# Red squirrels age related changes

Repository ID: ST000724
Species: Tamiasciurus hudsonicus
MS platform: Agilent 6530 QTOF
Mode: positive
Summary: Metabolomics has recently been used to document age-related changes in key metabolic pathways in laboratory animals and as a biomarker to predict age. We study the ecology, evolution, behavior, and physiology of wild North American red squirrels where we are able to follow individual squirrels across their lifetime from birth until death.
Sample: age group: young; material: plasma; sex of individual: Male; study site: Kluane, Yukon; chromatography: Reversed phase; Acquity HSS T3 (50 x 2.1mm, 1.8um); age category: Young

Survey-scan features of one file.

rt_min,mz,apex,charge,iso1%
13.73,184.991,4.7e3,-,-
13.73,535.252,3.4e3,1,30
13.74,477.251,3.4e3,-,-
13.76,187.133,1.4e4,1,12
13.76,127.112,3.2e3,-,-
13.76,169.122,4.7e3,1,16
13.76,211.130,2.8e3,1,14
13.78,197.116,5.9e3,-,-
13.81,411.200,1.2e4,1,19
13.81,177.164,4.8e3,1,22
13.81,195.174,4.0e3,-,-
13.82,331.217,8.5e3,-,-
13.84,166.113,3.0e3,2,23
13.88,517.242,3.5e3,1,35
13.88,283.205,3.3e3,1,28
13.88,477.250,3.3e3,1,25
13.88,459.238,3.0e3,1,28
13.91,175.148,4.5e3,1,17
13.91,184.989,4.3e3,-,-
13.92,185.118,1.6e4,1,12
13.92,409.184,1.3e4,1,24
13.92,193.159,8.5e3,-,-
13.92,410.187,3.0e3,-,-
13.93,203.128,7.9e3,1,11
13.95,348.238,4.3e3,-,-
14.02,479.265,9.6e3,1,28
14.03,537.268,9.4e3,1,33
14.03,461.254,4.7e3,1,28
14.03,265.088,4.5e3,1,17
14.04,747.408,1.0e4,1,48
14.04,287.070,4.4e3,-,-
14.04,285.221,2.9e3,-,-
14.06,277.143,3.7e3,-,-
14.07,253.146,4.2e3,1,19
14.07,249.111,3.8e3,1,18
14.09,143.960,5.7e3,-,-
14.09,184.991,4.8e3,-,-
14.09,253.142,4.1e3,1,19
14.09,235.131,3.4e3,-,-
14.11,409.184,6.8e3,1,30
